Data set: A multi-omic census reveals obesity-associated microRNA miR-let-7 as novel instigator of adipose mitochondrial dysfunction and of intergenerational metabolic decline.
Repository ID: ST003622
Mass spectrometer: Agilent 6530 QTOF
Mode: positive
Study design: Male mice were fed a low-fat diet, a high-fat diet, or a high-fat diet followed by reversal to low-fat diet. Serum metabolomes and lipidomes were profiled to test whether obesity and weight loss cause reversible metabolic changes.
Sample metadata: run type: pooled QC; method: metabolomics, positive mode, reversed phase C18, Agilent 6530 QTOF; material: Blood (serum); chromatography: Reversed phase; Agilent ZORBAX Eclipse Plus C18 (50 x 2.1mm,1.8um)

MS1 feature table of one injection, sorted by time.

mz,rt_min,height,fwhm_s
545.3980,8.98,1.3e3,5
215.1227,8.98,1.1e3,12
243.1337,8.98,9.8e2,24
703.4922,8.98,9.6e2,9
151.0952,8.98,9.3e2,11
139.1196,8.98,8.7e2,9
460.2751,8.98,8.6e2,10
656.5261,8.98,7.5e2,10
684.5500,8.98,6.9e2,7
326.8791,8.98,6.7e2,7
72.0889,8.98,6.6e2,28
353.1540,8.98,6.5e2,7
274.2728,9.02,1.7e3,51
501.3710,9.02,1.6e3,9
370.2484,9.02,1.3e3,10
171.0712,9.02,1.0e3,16
116.1070,9.02,1.0e3,23
957.6943,9.02,7.4e2,6
896.4853,9.02,7.2e2,22
213.1134,9.02,7.0e2,23
746.4400,9.02,6.9e2,11
503.3300,9.02,5.5e2,9
802.7941,9.02,4.5e2,9
298.3463,9.02,1.6e3,32
385.1890,9.02,1.0e3,5
102.2370,9.02,8.3e2,59
895.4930,9.02,8.1e2,24
943.7102,9.02,7.2e2,13
612.4946,9.02,6.8e2,10
734.7997,9.02,6.6e2,12
956.7301,9.02,6.3e2,17
981.6963,9.02,6.2e2,11
526.4155,9.02,5.9e2,10
371.3171,9.03,1.3e3,10
147.1107,9.03,1.3e3,14
332.2108,9.03,1.1e3,16
901.4398,9.03,9.5e2,9
922.5419,9.03,8.7e2,22
521.2506,9.03,7.1e2,10
349.2285,9.03,6.7e2,9
979.7570,9.03,6.5e2,22
556.4170,9.03,6.1e2,22
936.7477,9.03,5.5e2,19
392.2879,9.07,1.2e3,15
341.3635,9.07,1.2e3,12
389.2541,9.07,9.5e2,16
92.9338,9.07,8.5e2,43
104.0651,9.07,8.2e2,37
938.7667,9.07,5.6e2,18
530.8444,9.07,5.6e2,12
326.5209,9.09,1.6e3,15
487.1746,9.09,1.1e3,8
200.2386,9.09,1.0e3,12
288.1771,9.09,7.1e2,15
435.3354,9.11,1.8e3,28
383.2050,9.11,1.5e3,21
106.0405,9.11,8.4e2,15
290.2679,9.11,8.1e2,23
703.4776,9.11,7.7e2,15
452.2012,9.11,7.3e2,24
462.8589,9.11,6.8e2,27
987.7271,9.11,5.7e2,10
271.1534,9.14,1.8e3,33
108.0800,9.14,8.4e2,12
131.9615,9.14,7.2e2,29
678.4743,9.16,1.6e3,23
439.2755,9.16,9.9e2,11
370.2543,9.16,9.9e2,8
172.0961,9.16,8.6e2,16
815.5173,9.16,6.6e2,9
1016.6946,9.16,5.2e2,5
766.5311,9.18,1.9e3,25
150.1112,9.18,8.6e2,12
403.2244,9.18,7.2e2,17
482.4018,9.18,7.0e2,14
917.4047,9.18,6.3e2,17
577.2690,9.18,5.7e2,10
474.9436,9.18,5.4e2,10
624.8518,9.18,5.2e2,12
128.1511,9.22,1.4e3,41
328.3849,9.22,1.3e3,16
639.4026,9.22,8.3e2,13
971.7183,9.22,7.1e2,7
473.1378,9.22,6.9e2,10
218.1065,9.22,6.5e2,9
635.2987,9.22,5.4e2,13
896.4738,9.22,5.2e2,12
509.2842,9.23,1.5e3,18
974.8127,9.23,1.0e3,19
167.0337,9.23,1.0e3,23
561.3614,9.23,8.6e2,12
445.2792,9.23,6.5e2,13
563.3797,9.23,6.4e2,6
986.7206,9.23,6.2e2,12
684.2000,9.23,5.7e2,9
387.2208,9.23,5.7e2,8
496.4109,9.23,5.5e2,11
287.1503,9.23,5.3e2,13
788.5938,9.23,4.1e2,10
456.3211,9.23,1.5e3,7
309.1307,9.23,1.3e3,38
487.1696,9.23,1.2e3,18
637.2946,9.23,6.5e2,20
500.3680,9.23,6.3e2,11
353.1540,9.23,5.9e2,9
771.4796,9.23,5.8e2,5
157.0958,9.23,5.6e2,10
565.3267,9.27,1.4e3,8
509.2805,9.27,1.3e3,21
362.3339,9.27,7.7e2,16
955.7096,9.27,6.7e2,26
356.3491,9.29,1.1e3,14
481.2466,9.29,1.0e3,7
502.1683,9.29,9.5e2,32
590.4226,9.29,8.2e2,10
332.2147,9.29,6.9e2,5
159.0226,9.30,1.5e3,4
906.8257,9.30,1.3e3,29
200.2353,9.30,1.3e3,7
108.0758,9.30,1.1e3,5
215.1254,9.30,1.1e3,12
434.1944,9.30,1.0e3,3
679.4711,9.30,8.6e2,15
767.5300,9.30,8.6e2,15
635.4537,9.30,7.2e2,5
361.2079,9.30,6.5e2,6
143.1291,9.30,6.4e2,5
923.9971,9.30,6.0e2,5
105.0438,9.30,5.9e2,21
987.7180,9.30,4.7e2,5
460.2832,9.30,7.9e2,20
309.2225,9.30,7.9e2,16
486.1986,9.30,7.4e2,7
304.1764,9.30,6.2e2,8
425.3432,9.31,1.2e3,2
383.2001,9.31,1.1e3,2
969.7348,9.31,8.8e2,21
469.3248,9.31,7.8e2,2
488.8732,9.31,5.9e2,11
227.9533,9.31,5.7e2,7
614.4604,9.31,5.4e2,6
303.1386,9.31,5.2e2,6
468.4068,9.32,1.0e3,3
385.2848,9.32,1.0e3,19
439.2800,9.32,9.2e2,9
457.1574,9.32,8.8e2,2
452.3866,9.32,6.7e2,10
80.9472,9.32,6.5e2,9
462.8521,9.32,6.3e2,5
760.5736,9.32,6.1e2,5
815.5056,9.32,5.8e2,3
251.1819,9.32,5.5e2,11
463.2892,9.32,5.0e2,3
481.2369,9.32,1.1e3,3
139.1193,9.32,8.9e2,9
971.7083,9.32,7.0e2,7
771.4850,9.32,7.0e2,5
238.1801,9.32,5.7e2,8
542.9218,9.32,5.6e2,6
487.3387,9.32,5.5e2,6
732.5473,9.32,4.8e2,2
352.3376,9.33,1.9e3,24
239.1488,9.33,1.5e3,24
284.3294,9.33,1.4e3,20
171.0701,9.33,1.1e3,7
424.3559,9.33,8.5e2,12
332.2115,9.33,8.4e2,2
943.6983,9.33,7.9e2,33
440.3051,9.33,6.8e2,2
567.3075,9.33,6.2e2,7
435.2035,9.33,5.5e2,3
149.1542,9.33,5.5e2,2
992.7460,9.33,1.4e3,40
104.0379,9.33,1.3e3,3
723.5020,9.33,1.0e3,13
397.2364,9.33,8.8e2,5
341.2663,9.33,8.5e2,3
1001.7120,9.33,7.4e2,35
530.8380,9.33,7.2e2,4
398.2309,9.33,7.1e2,1
666.8166,9.33,6.6e2,6
428.2806,9.33,5.9e2,2
734.7960,9.33,5.1e2,2
787.8312,9.33,4.8e2,3
149.1240,9.34,1.2e3,9
391.2781,9.34,1.1e3,4
581.2992,9.34,1.0e3,11
957.6795,9.34,9.8e2,23
978.7476,9.34,7.9e2,23
584.4625,9.34,6.0e2,2
337.1644,9.34,6.0e2,6
854.5829,9.34,5.9e2,2
600.4558,9.34,5.1e2,3
582.8624,9.34,1.3e3,35
917.4097,9.34,1.2e3,18
243.9411,9.34,1.0e3,16
147.1121,9.34,1.0e3,2
923.7820,9.34,7.7e2,3
216.9255,9.34,6.6e2,2
101.1559,9.34,6.3e2,5
